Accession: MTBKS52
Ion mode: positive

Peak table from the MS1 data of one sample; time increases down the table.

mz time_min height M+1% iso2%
604.593 16.80 2.3e1 - -
102.082 16.80 1.8e1 - -
575.177 16.80 1.6e1 - -
505.106 16.81 2.8e1 - -
592.590 16.81 2.3e1 - -
443.342 16.81 1.5e1 - -
707.467 16.81 5.1e0 - -
577.569 16.83 1.8e1 - -
581.586 16.83 1.6e1 - -
229.145 16.83 1.4e1 - -
517.292 16.83 6.4e0 - -
594.591 16.84 2.6e1 - -
610.608 16.84 1.3e1 - -
171.152 16.84 8.1e0 - -
539.538 16.84 2.3e1 - -
105.959 16.84 1.3e1 - -
510.491 16.84 1.2e1 - -
562.531 16.85 2.1e1 - -
646.639 16.85 1.5e1 - -
662.658 16.85 1.4e1 - -
406.340 16.86 1.8e1 - -
112.086 16.86 1.2e1 - -
498.498 16.86 1.1e1 - -
605.593 16.86 8.1e0 - -
606.591 16.87 2.8e1 - -
642.595 16.87 1.1e1 - -
580.586 16.88 2.7e1 - -
184.988 16.88 1.9e1 - -
554.569 16.88 1.6e1 - -
250.182 16.88 1.2e1 - -
644.614 16.88 1.1e1 - -
112.016 16.89 1.6e1 - -
569.591 16.89 1.1e1 - -
229.138 16.90 1.7e1 - -
645.617 16.90 8.1e0 - -
702.684 16.90 6.5e0 - -
190.967 16.90 6.5e0 - -
607.591 16.91 1.8e1 - -
124.092 16.91 1.1e1 - -
632.610 16.92 2.1e1 - -
590.577 16.92 1.8e1 - -
524.515 16.92 1.7e1 - -
143.962 16.92 1.4e1 - -
560.520 16.92 1.2e1 - -
100.085 16.92 4.1e0 - -
185.112 16.93 7.1e0 - -
564.549 16.94 2.6e1 - -
578.588 16.94 1.7e1 - -
597.628 16.94 7.1e0 - -
594.606 16.95 2.1e1 - -
618.595 16.95 1.8e1 - -
149.024 16.95 1.3e1 - -
686.673 16.95 9.1e0 - -
603.568 16.95 8.1e0 - -
581.585 16.98 2.0e1 - -
191.146 16.98 1.0e1 - -
498.515 16.98 7.1e0 - -
677.475 16.98 7.1e0 - -
267.185 16.99 2.7e1 - -
175.155 16.99 1.9e1 - -
674.628 16.99 9.1e0 - -
374.304 17.00 2.9e1 - -
143.959 17.00 1.0e1 - -
384.350 17.00 8.1e0 - -
538.542 17.01 1.9e1 - -
102.091 17.01 1.5e1 - -
563.528 17.01 1.1e1 - -
359.238 17.01 2.0e1 - -
182.985 17.01 1.7e1 - -
229.151 17.01 1.5e1 - -
590.569 17.02 1.7e1 - -
593.591 17.03 1.6e1 - -
959.578 17.03 1.6e1 - -
110.021 17.03 1.2e1 - -
611.198 17.03 9.1e0 - -
552.546 17.04 2.1e1 - -
393.302 17.04 2.1e1 - -
636.657 17.04 1.5e1 - -
642.596 17.04 1.3e1 - -
182.988 17.04 1.3e1 - -
124.090 17.05 1.5e1 - -
136.024 17.05 1.2e1 - -
452.411 17.05 9.1e0 - -
100.510 17.05 7.1e0 - -
554.564 17.06 1.8e1 - -
419.318 17.06 1.7e1 - -
558.523 17.06 1.3e1 - -
675.695 17.06 1.2e1 - -
677.718 17.06 7.1e0 - -
625.199 17.06 5.1e0 - -
522.508 17.07 1.6e1 - -
513.531 17.07 8.1e0 - -
226.958 17.08 2.1e1 - -
542.561 17.08 1.1e1 - -
564.558 17.09 3.2e1 - -
578.567 17.09 2.9e1 - -
574.538 17.09 1.6e1 - -
553.562 17.09 1.4e1 - -
441.310 17.10 2.4e1 - -
355.285 17.10 2.1e1 - -
